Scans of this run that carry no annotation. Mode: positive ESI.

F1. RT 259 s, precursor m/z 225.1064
Peak	mass/charge	rel. int.
1	137.0012	20
2	142.8301	10
3	143.0895	21
4	147.0810	21
5	155.9985	15
6	176.1257	6
7	179.0140	26
8	182.0761	21
9	185.0910	15
10	189.1257	17
11	195.0286	16
12	196.9177	18
13	209.1537	8
14	218.0868	18
15	222.9398	22
16	223.0914	16
17	223.1300	15
18	223.1597	5
19	225.1087	100

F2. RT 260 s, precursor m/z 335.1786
Peak	mass/charge	rel. int.
1	97.0670	14
2	107.0499	14
3	118.9438	14
4	129.0864	11
5	149.0937	13
6	167.0716	10
7	183.0738	15
8	217.1179	11
9	223.1026	12
10	225.0936	13
11	225.1145	16
12	232.8150	11
13	237.8437	12
14	238.8515	12
15	247.1038	13
16	249.2013	14
17	262.7367	13
18	271.9460	11
19	277.1798	23
20	280.8535	13
21	297.9951	15
22	300.1532	13
23	302.0631	13
24	315.2061	13
25	324.0483	12
26	333.1744	11
27	333.1993	14
28	335.1825	100

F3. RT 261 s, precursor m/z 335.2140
Peak	mass/charge	rel. int.
1	127.0749	21
2	131.9491	16
3	137.0595	20
4	160.0164	15
5	165.0662	17
6	167.0690	17
7	188.1362	26
8	195.1009	22
9	198.0701	17
10	199.0741	20
11	227.1437	21
12	227.9273	13
13	229.2333	23
14	264.0676	25
15	273.1355	16
16	277.1533	21
17	277.1798	19
18	302.2950	27
19	303.1122	17
20	309.1401	28
21	315.2273	20
22	317.1455	15
23	317.2104	22
24	319.1442	24
25	319.1940	22
26	333.1932	40
27	335.2174	100

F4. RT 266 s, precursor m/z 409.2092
Peak	mass/charge	rel. int.
1	105.0650	34
2	115.9671	50
3	122.9780	37
4	157.1042	32
5	165.0531	39
6	195.0759	28
7	209.1509	27
8	211.1359	36
9	229.0766	40
10	249.1448	30
11	261.1068	27
12	268.1585	40
13	283.1698	29
14	295.1365	40
15	297.2363	30
16	299.1816	30
17	311.2258	34
18	339.1977	42
19	349.2192	36
20	359.2432	33
21	360.2096	33
22	369.0037	32
23	393.2704	30
24	394.2618	29
25	400.7258	28
26	407.2276	100
27	407.2947	33
28	409.2143	39

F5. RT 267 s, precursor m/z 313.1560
Peak	mass/charge	rel. int.
1	105.0323	83
2	107.0841	63
3	121.0258	61
4	124.0485	20
5	127.0749	75
6	133.0947	27
7	146.0689	85
8	149.0679	98
9	149.0913	58
10	153.0863	83
11	190.2029	51
12	191.1043	81
13	199.1190	69
14	209.0616	81
15	209.1191	64
16	212.1899	75
17	213.0954	73
18	227.9603	51
19	229.2001	56
20	242.0520	64
21	257.0989	100
22	272.0880	59
23	276.1926	73
24	281.0936	61
25	283.0793	37
26	295.0954	64
27	311.1824	81
28	311.2538	51

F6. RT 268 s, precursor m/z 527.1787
Peak	mass/charge	rel. int.
1	110.0704	29
2	130.0877	27
3	145.0267	29
4	184.0795	28
5	195.1174	27
6	201.1546	23
7	209.1190	29
8	211.0750	26
9	239.1190	23
10	251.1908	28
11	268.1452	25
12	315.2164	27
13	324.1591	30
14	333.2015	24
15	360.1639	35
16	372.1874	27
17	383.1059	25
18	389.0620	32
19	440.7515	27
20	449.1819	27
21	453.2109	25
22	453.3380	30
23	468.3043	25
24	489.2375	24
25	493.2165	28
26	504.6776	28
27	524.3195	25
28	527.1859	100

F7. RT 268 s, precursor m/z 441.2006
Peak	mass/charge	rel. int.
1	127.0434	38
2	160.1472	37
3	167.0869	40
4	178.0007	44
5	178.9792	32
6	203.1043	34
7	204.0755	47
8	205.0804	32
9	206.1364	32
10	240.0278	31
11	245.0772	35
12	260.0849	32
13	301.1469	32
14	309.1573	41
15	313.1174	34
16	329.2748	48
17	368.1780	37
18	370.2240	33
19	394.0559	31
20	394.1942	33
21	403.1875	34
22	415.1444	34
23	419.2218	37
24	423.2455	40
25	432.2102	37
26	438.2896	36
27	439.1955	57
28	439.2349	100

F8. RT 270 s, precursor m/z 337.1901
Peak	mass/charge	rel. int.
1	85.9529	77
2	119.0892	70
3	145.0148	47
4	167.1076	68
5	179.0645	88
6	179.1444	57
7	182.0948	77
8	184.0202	85
9	207.0348	75
10	217.1472	53
11	219.0107	72
12	227.1196	50
13	228.8356	62
14	231.0146	52
15	238.1077	82
16	247.0787	77
17	284.1183	100
18	295.9097	58
19	297.1092	53
20	298.3112	50
21	311.0642	57
22	311.1098	77
23	314.8210	83
24	319.1583	58
25	319.2010	98
26	320.8994	67
27	335.1395	82
28	335.1989	48

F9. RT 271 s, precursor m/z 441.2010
Peak	mass/charge	rel. int.
1	164.0931	41
2	187.0785	51
3	187.1275	47
4	207.0750	57
5	211.1273	64
6	216.0255	51
7	229.0857	56
8	230.1534	55
9	253.1380	41
10	309.1612	48
11	317.1740	42
12	327.0614	48
13	328.0845	47
14	345.0993	62
15	349.2044	64
16	354.0226	52
17	359.1453	43
18	370.1440	42
19	386.2528	40
20	387.2470	42
21	405.2088	51
22	406.8651	47
23	407.2587	56
24	424.2662	62
25	438.1652	57
26	438.4444	41
27	439.1865	48
28	439.2222	100

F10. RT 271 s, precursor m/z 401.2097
Peak	mass/charge	rel. int.
1	107.0862	44
2	117.0413	60
3	137.0642	44
4	137.0898	58
5	147.0478	56
6	165.0506	64
7	166.1237	46
8	171.1118	53
9	188.2045	42
10	197.0267	40
11	200.1062	47
12	213.1217	49
13	215.1108	54
14	227.1277	72
15	229.0857	62
16	261.1005	48
17	283.1364	45
18	299.0854	53
19	311.1662	54
20	312.3259	54
21	315.9544	49
22	340.6693	74
23	363.2115	67
24	363.2380	55
25	381.2116	47
26	381.3126	68
27	383.2001	100
28	385.2013	42

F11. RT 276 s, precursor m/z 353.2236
Peak	mass/charge	rel. int.
1	111.0019	57
2	117.0715	59
3	126.8621	53
4	127.0527	47
5	153.0200	57
6	159.1216	63
7	162.0625	66
8	168.1154	96
9	198.0535	47
10	198.2469	46
11	210.2031	86
12	223.1214	47
13	226.1253	61
14	240.1980	41
15	251.1188	66
16	252.1576	53
17	260.1368	54
18	294.9113	69
19	298.1880	96
20	303.1577	36
21	304.7712	47
22	307.1281	53
23	311.2192	49
24	313.2027	53
25	329.9622	43
26	333.9147	47
27	337.1668	51
28	351.2222	100

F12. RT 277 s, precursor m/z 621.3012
Peak	mass/charge	rel. int.
1	150.0628	28
2	191.0634	32
3	220.0405	40
4	230.8275	37
5	238.2525	27
6	239.1257	36
7	241.1398	37
8	261.1136	100
9	269.1311	25
10	281.1375	33
11	307.1805	28
12	311.1139	26
13	325.2143	30
14	373.2449	30
15	380.8468	43
16	381.1931	27
17	383.1731	26
18	387.1848	25
19	395.1718	39
20	460.1320	41
21	526.1545	34
22	529.6482	25
23	550.2418	27
24	565.2879	26
25	601.2288	27
26	615.9636	30
27	619.3046	30
28	619.3681	40

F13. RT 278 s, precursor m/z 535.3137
Peak	mass/charge	rel. int.
1	107.0534	47
2	110.0707	59
3	121.0347	47
4	133.0880	64
5	165.1096	56
6	175.0078	48
7	180.0837	67
8	194.0933	48
9	199.1137	48
10	211.1882	74
11	235.0894	61
12	294.1052	57
13	313.1568	51
14	329.0842	53
15	344.1833	52
16	346.8581	59
17	358.9948	52
18	406.8053	48
19	408.2477	54
20	461.8841	48
21	488.1958	57
22	495.1909	48
23	501.3466	52
24	507.2984	51
25	520.6992	51
26	533.2637	49
27	533.3015	100
28	533.3429	65

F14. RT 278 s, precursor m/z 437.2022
Peak	mass/charge	rel. int.
1	109.0997	20
2	114.1334	27
3	123.0752	25
4	125.0572	29
5	137.0596	20
6	140.9786	23
7	161.9940	21
8	191.1074	22
9	227.0570	19
10	235.1322	24
11	253.1382	23
12	263.0178	26
13	329.1095	27
14	354.1990	19
15	367.2094	20
16	373.1219	23
17	377.2237	21
18	383.1886	19
19	388.2075	21
20	390.9771	22
21	391.1070	25
22	391.2491	22
23	419.2228	21
24	434.2295	21
25	435.0673	26
26	435.2675	100
27	435.3335	24
28	435.5157	21

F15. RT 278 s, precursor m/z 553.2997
Peak	mass/charge	rel. int.
1	133.0536	28
2	161.0581	33
3	225.1118	42
4	229.1191	36
5	231.0997	30
6	245.0715	32
7	261.1111	27
8	265.1461	27
9	307.2048	29
10	331.0786	36
11	331.1056	31
12	347.0138	33
13	347.1955	28
14	351.1693	32
15	383.1574	36
16	393.2236	28
17	436.2430	30
18	440.1802	36
19	453.3051	36
20	461.1999	32
21	465.2051	27
22	491.2967	27
23	494.2613	31
24	505.3183	35
25	512.1779	32
26	515.2183	30
27	550.3097	77
28	551.3138	100

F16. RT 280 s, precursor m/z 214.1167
Peak	mass/charge	rel. int.
1	107.0842	78
2	121.1025	79
3	123.1193	79
4	153.1898	65
5	165.1785	70
6	179.1393	57
7	186.1080	59
8	201.0957	100
9	205.0808	60

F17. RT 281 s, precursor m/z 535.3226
Peak	mass/charge	rel. int.
1	131.0500	18
2	141.0730	18
3	174.1005	17
4	205.0466	18
5	223.1391	18
6	250.0820	19
7	256.0439	18
8	277.1469	18
9	279.1618	17
10	347.1842	22
11	351.1823	22
12	364.0808	18
13	378.1750	29
14	387.1570	17
15	411.7133	19
16	462.1319	19
17	465.2177	19
18	469.2402	19
19	478.2726	21
20	505.3135	17
21	514.7166	22
22	516.7325	22
23	517.3073	20
24	532.2976	22
25	533.2679	41
26	533.2740	27
27	533.3149	55
28	535.3224	100

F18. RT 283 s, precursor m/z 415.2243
Peak	mass/charge	rel. int.
1	107.0842	77
2	125.0994	56
3	127.1468	53
4	171.1038	54
5	172.1155	57
6	189.1174	69
7	191.0659	70
8	205.0836	62
9	212.9648	57
10	227.1295	100
11	252.1731	59
12	254.0667	51
13	265.1426	51
14	278.0753	43
15	290.0876	54
16	291.1021	44
17	299.0544	64
18	314.6835	52
19	323.0926	57
20	330.1426	65
21	353.1057	44
22	359.2137	51
23	362.1956	51
24	368.1670	69
25	377.2581	56
26	413.2020	74
27	413.3059	44
28	413.3383	44

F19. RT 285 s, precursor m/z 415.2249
Peak	mass/charge	rel. int.
1	107.0842	100
2	108.0876	98
3	110.0393	89
4	134.0956	81
5	143.1134	68
6	155.1001	72
7	170.2017	89
8	171.0987	66
9	177.1152	79
10	181.0464	83
11	191.0633	83
12	196.0669	72
13	206.2540	91
14	227.1287	66
15	241.1489	81
16	253.1382	62
17	261.1039	92
18	263.0823	72
19	283.1667	60
20	297.1885	77
21	317.1636	85
22	323.1214	79
23	395.1993	77
24	396.2367	79
25	397.2185	70
26	398.2144	77
27	413.2402	64
28	413.2859	68

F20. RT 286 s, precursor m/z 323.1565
Peak	mass/charge	rel. int.
1	107.0516	81
2	107.0739	71
3	127.1131	81
4	136.0850	61
5	147.0811	63
6	151.0052	54
7	153.0888	63
8	164.1186	85
9	165.0890	61
10	188.0789	92
11	192.1045	53
12	199.0883	34
13	201.8358	41
14	233.0825	58
15	235.9353	22
16	237.0433	61
17	237.1077	76
18	239.1286	53
19	265.7847	49
20	280.1674	59
21	284.1085	56
22	285.2906	81
23	287.0144	56
24	289.1731	88
25	296.2627	100
26	299.1439	58
27	318.3520	46
28	321.2114	100

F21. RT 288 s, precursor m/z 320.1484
Peak	mass/charge	rel. int.
1	94.9260	88
2	108.9710	72
3	138.0285	63
4	139.9408	56
5	149.9751	54
6	153.0916	63
7	178.9957	84
8	189.0440	56
9	193.0827	86
10	195.0707	65
11	209.0966	91
12	220.0994	60
13	227.0362	54
14	231.0545	79
15	233.1862	47
16	249.1422	58
17	252.9865	63
18	257.1729	98
19	259.0937	67
20	259.1492	75
21	267.3286	75
22	279.1855	65
23	283.1742	75
24	301.1823	47
25	301.2100	56
26	305.1712	77
27	307.1353	67
28	318.1989	100

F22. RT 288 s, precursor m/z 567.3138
Peak	mass/charge	rel. int.
1	139.0593	30
2	155.1024	26
3	174.1322	20
4	192.1104	19
5	219.0996	21
6	225.1060	23
7	231.1210	21
8	233.1011	25
9	237.0866	21
10	250.1737	20
11	267.1253	20
12	267.1464	24
13	279.1589	21
14	283.0900	20
15	292.2141	21
16	340.1999	21
17	365.1271	23
18	387.7531	26
19	394.1796	21
20	407.2317	20
21	427.1457	22
22	466.1633	23
23	479.3061	20
24	533.1861	27
25	564.2927	20
26	565.3044	32
27	565.3772	100
28	567.3204	56

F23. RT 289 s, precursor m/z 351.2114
Peak	mass/charge	rel. int.
1	111.0544	14
2	120.0908	22
3	123.0864	30
4	145.1015	20
5	153.0916	30
6	155.1424	25
7	156.9624	14
8	159.1167	30
9	174.0877	25
10	213.1541	28
11	223.1009	28
12	225.9969	21
13	229.1495	20
14	251.1317	32
15	253.1417	30
16	299.2100	39
17	303.1996	24
18	313.2805	18
19	324.9635	32
20	331.3089	20
21	334.0570	12
22	349.1725	32
23	349.1974	98
24	351.2163	100

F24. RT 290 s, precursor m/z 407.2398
Peak	mass/charge	rel. int.
1	105.0673	34
2	121.1006	50
3	123.1129	27
4	188.0930	45
5	210.1168	31
6	223.1276	38
7	246.1543	35
8	247.0137	31
9	251.1286	42
10	251.1727	15
11	285.1433	19
12	302.0985	29
13	313.8409	43
14	314.2747	18
15	321.1108	31
16	326.1593	25
17	327.1234	30
18	328.1213	28
19	331.1893	32
20	354.2294	48
21	373.1761	46
22	374.1457	39
23	374.2535	47
24	391.2099	31
25	391.2414	29
26	405.1911	34
27	405.2224	100
28	407.2423	52

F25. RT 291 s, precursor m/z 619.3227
Peak	mass/charge	rel. int.
1	167.0359	64
2	170.9921	69
3	209.0793	66
4	211.1044	70
5	220.0993	88
6	242.9637	75
7	277.7505	75
8	283.0631	67
9	322.1135	70
10	335.1813	67
11	337.1778	73
12	390.2220	69
13	395.2431	69
14	409.1895	70
15	462.2522	66
16	502.0309	67
17	503.3518	70
18	505.3095	69
19	522.6633	69
20	555.3145	67
21	594.7314	78
22	596.7085	67
23	603.3536	69
24	611.3390	67
25	615.8699	76
26	616.3589	73
27	617.0609	87
28	617.3621	100

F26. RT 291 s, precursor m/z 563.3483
Peak	mass/charge	rel. int.
1	115.0112	42
2	163.0382	47
3	219.0965	47
4	231.0755	42
5	235.1262	40
6	244.8754	43
7	251.1315	54
8	254.9624	38
9	265.1391	55
10	279.1654	38
11	281.1576	45
12	309.2001	49
13	335.1489	42
14	337.1010	52
15	340.1300	40
16	357.2472	54
17	365.1567	50
18	371.2444	44
19	454.2550	39
20	501.1260	46
21	505.3051	41
22	517.2127	55
23	525.3514	42
24	534.3768	40
25	537.7500	47
26	561.2805	43
27	561.3384	100
28	563.3521	65

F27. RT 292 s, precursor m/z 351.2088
Peak	mass/charge	rel. int.
1	117.0699	13
2	232.0898	5
3	234.1350	9
4	238.7494	12
5	239.7845	7
6	245.1554	10
7	252.0529	3
8	267.1524	9
9	272.8034	8
10	288.1011	11
11	291.1631	10
12	292.1591	11
13	293.1737	10
14	307.1521	6
15	308.9302	7
16	314.1646	11
17	331.6523	4
18	332.9621	2
19	334.2235	4
20	342.1844	10
21	349.1411	7
22	349.1947	40
23	351.2131	100

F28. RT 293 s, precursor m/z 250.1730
Peak	mass/charge	rel. int.
1	88.0600	89
2	108.9623	64
3	123.1125	56
4	135.0813	69
5	149.0547	62
6	149.9942	71
7	152.0806	65
8	164.9251	96
9	164.9967	42
10	167.8622	65
11	172.0370	84
12	179.0005	73
13	179.1444	84
14	199.0628	55
15	203.1525	100
16	205.1261	78
17	207.1407	55
18	209.1047	89
19	225.2368	20
20	225.8555	31
21	232.0654	58
22	237.1135	22
23	245.0274	95
24	248.1345	96
25	248.2218	24

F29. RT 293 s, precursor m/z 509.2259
Peak	mass/charge	rel. int.
1	111.9473	36
2	124.0839	34
3	137.0640	63
4	147.0713	41
5	160.1573	45
6	199.0937	44
7	208.0928	34
8	230.0686	37
9	231.1415	49
10	242.1386	51
11	245.1614	45
12	250.1730	56
13	261.1420	40
14	307.1798	42
15	343.3154	45
16	351.2005	54
17	385.1813	41
18	391.2204	63
19	391.2519	36
20	419.2831	35
21	422.1284	53
22	435.1868	41
23	471.3070	45
24	483.7633	40
25	491.2074	36
26	506.3468	100
27	507.2512	56
28	507.2859	71

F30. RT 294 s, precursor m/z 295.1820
Peak	mass/charge	rel. int.
1	105.0078	72
2	123.1236	66
3	164.1210	65
4	173.0985	75
5	173.1509	30
6	200.9176	46
7	202.1014	43
8	235.1439	33
9	237.2300	41
10	244.0812	51
11	251.2445	44
12	253.0174	56
13	253.1282	34
14	256.9233	63
15	256.9871	11
16	257.2520	56
17	257.2871	51
18	258.1498	48
19	264.1030	66
20	266.1122	48
21	271.0211	59
22	277.1432	59
23	277.2360	30
24	279.1281	44
25	279.1714	100
26	293.1668	73
27	293.2101	66
28	295.1848	52

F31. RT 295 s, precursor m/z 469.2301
Peak	mass/charge	rel. int.
1	74.9276	23
2	86.0065	27
3	123.0398	24
4	139.0519	35
5	151.1495	30
6	172.0215	27
7	187.1247	32
8	193.1210	27
9	193.2095	32
10	217.1590	29
11	225.1217	38
12	226.1370	27
13	227.0598	28
14	228.1167	30
15	247.1226	34
16	263.1176	33
17	321.0922	27
18	335.1375	36
19	387.9679	32
20	388.1600	46
21	419.2875	25
22	433.2545	28
23	435.2993	29
24	452.2670	28
25	459.7899	24
26	466.3557	24
27	467.2187	42
28	467.2594	100

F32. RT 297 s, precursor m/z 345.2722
Peak	mass/charge	rel. int.
1	105.0333	67
2	131.0818	38
3	135.1347	33
4	163.0744	100
5	214.9036	27
6	218.1134	42
7	219.0727	32
8	221.1337	32
9	226.2187	47
10	227.1293	30
11	227.2218	38
12	233.0703	30
13	233.2344	32
14	245.0495	27
15	247.1321	34
16	249.1543	37
17	250.8726	27
18	269.1150	36
19	284.1990	33
20	286.8762	36
21	304.0660	29
22	327.2271	35
23	328.2842	29
24	329.2319	30
25	333.1620	38
26	343.1719	32
27	343.2175	30
28	343.7437	30

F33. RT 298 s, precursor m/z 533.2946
Peak	mass/charge	rel. int.
1	113.0642	44
2	127.1109	40
3	164.0651	49
4	225.1414	47
5	228.1275	38
6	242.1605	40
7	249.0974	40
8	261.1198	37
9	262.1081	38
10	267.1622	40
11	268.1261	37
12	302.7590	41
13	333.2112	41
14	335.1485	36
15	371.2170	36
16	378.1594	36
17	378.1981	36
18	386.1863	50
19	448.8113	44
20	481.1452	43
21	499.3181	37
22	501.2145	36
23	515.2847	50
24	531.0778	52
25	531.2137	39
26	531.2463	61
27	531.2834	88
28	531.3220	100

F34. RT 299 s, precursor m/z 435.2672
Peak	mass/charge	rel. int.
1	121.0630	11
2	128.0078	10
3	138.0983	9
4	161.0554	9
5	172.0501	11
6	189.7969	11
7	208.8286	11
8	233.1249	11
9	255.1464	9
10	269.0360	11
11	278.9821	9
12	307.1277	13
13	309.1716	10
14	335.1082	12
15	342.1402	11
16	350.9397	14
17	357.2579	11
18	373.0252	9
19	391.1537	10
20	400.2399	11
21	405.1606	9
22	406.7245	12
23	415.1732	10
24	416.2099	11
25	417.2643	13
26	419.1896	10
27	433.2509	57
28	435.2711	100

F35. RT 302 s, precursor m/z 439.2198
Peak	mass/charge	rel. int.
1	173.1275	53
2	174.1372	54
3	216.0723	68
4	233.1159	82
5	235.0801	72
6	243.1340	93
7	273.1488	82
8	276.1306	82
9	280.9437	54
10	289.0987	84
11	304.1875	53
12	315.1427	79
13	327.1191	67
14	361.1132	63
15	378.2717	49
16	380.1748	84
17	381.1378	100
18	385.1271	51
19	393.2825	79
20	403.2041	56
21	419.2346	56
22	421.2094	72
23	430.7354	77
24	433.8721	53
25	436.2384	98
26	436.2966	74
27	437.2139	88
28	437.2499	56

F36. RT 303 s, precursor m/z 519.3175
Peak	mass/charge	rel. int.
1	155.0826	23
2	179.0034	28
3	204.1953	28
4	217.0858	25
5	227.1198	31
6	247.0758	24
7	253.1951	31
8	267.0940	23
9	275.0270	33
10	275.1855	29
11	304.1597	31
12	307.1453	26
13	309.1787	28
14	339.2602	30
15	342.1625	37
16	343.1683	28
17	372.1879	36
18	377.2273	29
19	387.2314	32
20	446.3271	25
21	462.2474	36
22	485.3061	32
23	505.1613	35
24	509.2268	29
25	516.2891	24
26	517.2302	26
27	517.3079	100
28	519.3130	55

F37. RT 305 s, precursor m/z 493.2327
Peak	mass/charge	rel. int.
1	154.8870	26
2	163.1055	29
3	203.0651	24
4	207.0581	25
5	208.1249	28
6	244.1502	31
7	250.1736	22
8	260.1337	23
9	264.9193	25
10	284.0283	25
11	285.1861	22
12	303.1820	24
13	306.1453	28
14	316.2074	23
15	328.2436	27
16	350.2024	25
17	350.3104	25
18	364.2178	22
19	384.2492	26
20	414.6711	28
21	419.2728	25
22	422.2030	32
23	433.2385	24
24	439.3039	30
25	490.2469	22
26	491.2324	25
27	491.3052	100
28	493.2378	98

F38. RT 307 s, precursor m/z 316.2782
Peak	mass/charge	rel. int.
1	105.0529	20
2	106.0385	23
3	132.0522	21
4	132.0819	22
5	137.1412	22
6	142.0772	22
7	149.0587	45
8	150.0749	23
9	173.0386	19
10	188.1473	18
11	204.1328	29
12	221.0333	19
13	230.2019	22
14	232.1325	23
15	233.0766	29
16	237.1385	23
17	248.2474	19
18	250.2495	20
19	250.2710	28
20	268.2892	24
21	273.2148	21
22	278.1519	18
23	278.2482	18
24	279.1919	26
25	280.2641	100
26	281.2715	51
27	298.9410	22
28	301.0853	19

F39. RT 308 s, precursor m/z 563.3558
Peak	mass/charge	rel. int.
1	99.0419	33
2	127.1110	29
3	135.1602	28
4	141.0849	27
5	185.0777	27
6	188.9152	27
7	219.1128	35
8	228.1337	31
9	229.1371	28
10	243.9355	35
11	297.1748	27
12	349.1564	30
13	371.1454	27
14	372.1463	31
15	387.2081	29
16	402.2324	39
17	410.1359	33
18	439.2620	30
19	506.8361	27
20	543.2831	39
21	543.3251	28
22	547.2902	35
23	550.2976	28
24	559.6799	28
25	560.2357	28
26	561.2901	76
27	561.3868	48
28	563.3608	100

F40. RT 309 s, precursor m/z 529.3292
Peak	mass/charge	rel. int.
1	92.0720	68
2	97.0593	68
3	109.0624	77
4	125.1018	76
5	133.0468	79
6	143.0731	100
7	144.1058	89
8	153.0940	61
9	167.0616	66
10	179.1022	89
11	179.1422	63
12	187.1632	82
13	215.0674	76
14	241.1615	73
15	300.9371	69
16	324.2210	71
17	335.2474	68
18	359.1761	85
19	360.7016	85
20	385.2214	65
21	403.1847	77
22	426.6891	85
23	487.2819	66
24	515.2859	65
25	526.3831	68
26	526.9357	94
27	527.2869	90
28	527.3269	90

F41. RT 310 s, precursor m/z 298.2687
Peak	mass/charge	rel. int.
1	92.0567	33
2	124.0753	29
3	137.9209	15
4	145.0367	34
5	146.0692	41
6	159.1191	37
7	159.1392	38
8	175.1158	33
9	198.1152	39
10	201.1326	29
11	219.2144	24
12	235.2055	24
13	241.0780	21
14	243.2088	26
15	250.2554	54
16	251.1977	23
17	257.2366	36
18	263.1890	33
19	268.2665	34
20	275.8862	7
21	279.2519	24
22	280.2666	49
23	281.1208	31
24	281.2010	26
25	281.2644	35
26	296.2425	15
27	298.2720	100

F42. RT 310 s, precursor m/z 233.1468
Peak	mass/charge	rel. int.
1	113.0960	27
2	190.8159	11
3	192.9498	35
4	192.9692	17
5	199.1250	33
6	203.1218	34
7	231.1481	31
8	233.1482	100

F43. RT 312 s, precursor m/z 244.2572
Peak	mass/charge	rel. int.
1	95.0636	100
2	107.9655	78
3	115.9651	74
4	121.8726	93
5	131.0386	89
6	131.1412	83
7	135.0562	98
8	161.2046	98
9	163.8282	98
10	195.1317	59
11	201.1522	65
12	209.1367	65
13	209.1799	93
14	225.7482	78
15	239.9604	80

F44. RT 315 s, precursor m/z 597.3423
Peak	mass/charge	rel. int.
1	210.2636	52
2	221.1072	43
3	223.1421	34
4	239.1533	30
5	247.0915	37
6	249.0759	43
7	277.1834	33
8	293.9856	39
9	317.1742	30
10	328.1063	30
11	331.2177	37
12	364.1948	36
13	365.1450	31
14	365.2439	32
15	373.2112	33
16	382.2345	30
17	385.1859	35
18	406.4560	32
19	409.2507	34
20	415.2587	41
21	531.1193	34
22	546.2709	39
23	579.3303	37
24	581.0835	39
25	592.7958	31
26	595.2115	30
27	595.3252	59
28	597.3441	100

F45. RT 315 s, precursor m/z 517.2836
Peak	mass/charge	rel. int.
1	103.0410	53
2	119.0893	65
3	137.0946	58
4	174.0533	55
5	206.1225	55
6	211.0869	60
7	241.1335	65
8	243.1310	52
9	250.1828	57
10	256.1586	52
11	267.1656	65
12	269.1472	51
13	331.0946	53
14	343.6553	73
15	377.6528	53
16	387.1101	53
17	401.2682	51
18	403.1790	58
19	418.1841	56
20	418.2533	64
21	484.2983	60
22	497.3101	87
23	499.1583	52
24	502.3204	57
25	502.8425	53
26	515.1368	58
27	515.2794	94
28	517.2865	100

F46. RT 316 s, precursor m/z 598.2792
Peak	mass/charge	rel. int.
1	99.0775	42
2	109.0685	44
3	129.0865	64
4	135.0815	53
5	157.0869	51
6	205.0409	51
7	207.0980	42
8	214.1371	49
9	223.0737	42
10	273.1423	51
11	279.1652	44
12	338.0992	53
13	338.1651	58
14	365.1336	44
15	379.2402	79
16	385.1351	60
17	390.2375	48
18	412.2386	58
19	445.2178	51
20	453.2414	45
21	459.1247	51
22	499.2650	45
23	538.4190	59
24	539.2969	46
25	543.3766	46
26	547.7745	51
27	578.3185	53
28	595.3608	100

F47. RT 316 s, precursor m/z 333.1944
Peak	mass/charge	rel. int.
1	96.0500	52
2	131.0477	52
3	135.1093	55
4	149.0623	84
5	167.0769	84
6	177.0172	63
7	191.0743	36
8	218.9314	46
9	223.0939	69
10	223.1302	76
11	235.1626	34
12	241.2138	54
13	264.8446	69
14	265.0746	48
15	272.1662	43
16	273.1127	75
17	277.1725	82
18	281.0706	60
19	293.1842	54
20	295.2189	39
21	307.9831	39
22	308.9234	31
23	308.9619	42
24	309.0948	43
25	309.9247	40
26	314.2636	84
27	316.2761	73
28	331.1899	100

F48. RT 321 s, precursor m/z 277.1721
Peak	mass/charge	rel. int.
1	105.9854	11
2	130.1314	15
3	133.0928	13
4	149.0237	14
5	155.1053	14
6	190.0498	12
7	193.1907	13
8	211.2001	13
9	213.9278	13
10	223.1247	20
11	231.1726	8
12	237.1420	12
13	239.2000	10
14	275.0871	10
15	275.1648	14
16	277.1757	100

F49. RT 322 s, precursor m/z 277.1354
Peak	mass/charge	rel. int.
1	80.0305	97
2	104.9205	100
3	129.0710	60
4	137.0972	59
5	151.1132	69
6	172.0037	62
7	172.0350	90
8	179.0705	76
9	193.1221	71
10	193.9744	47
11	195.1015	17
12	215.0793	67
13	221.9846	62
14	234.9648	55
15	243.2185	59
16	256.1751	81
17	257.2721	62
18	268.9879	31
19	275.0772	53
20	275.1598	60
21	275.2060	78

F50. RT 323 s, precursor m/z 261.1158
Peak	mass/charge	rel. int.
1	96.9417	49
2	96.9986	43
3	145.8168	67
4	150.1799	100
5	202.1700	100
6	207.1413	84
7	235.9449	100
8	239.7542	88
9	259.1012	82

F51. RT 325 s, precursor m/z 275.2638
Peak	mass/charge	rel. int.
1	87.9033	80
2	179.0621	63
3	181.9957	87
4	193.1598	61
5	214.9883	22
6	216.0724	57
7	222.9548	35
8	231.0541	69
9	231.0995	100
10	231.9839	78
11	239.2056	56
12	256.2669	48
13	257.2396	83
14	259.2097	59
15	260.2009	74
16	261.1102	80
17	262.1308	65
18	273.1022	81

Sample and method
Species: Homo sapiens
MS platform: maXis
Sample: material: skin swab; extract: ethanol-water (1:1); clinical group: healthy; method: electrospray ionization (positive), C18 reverse phase, maXis Impact
Data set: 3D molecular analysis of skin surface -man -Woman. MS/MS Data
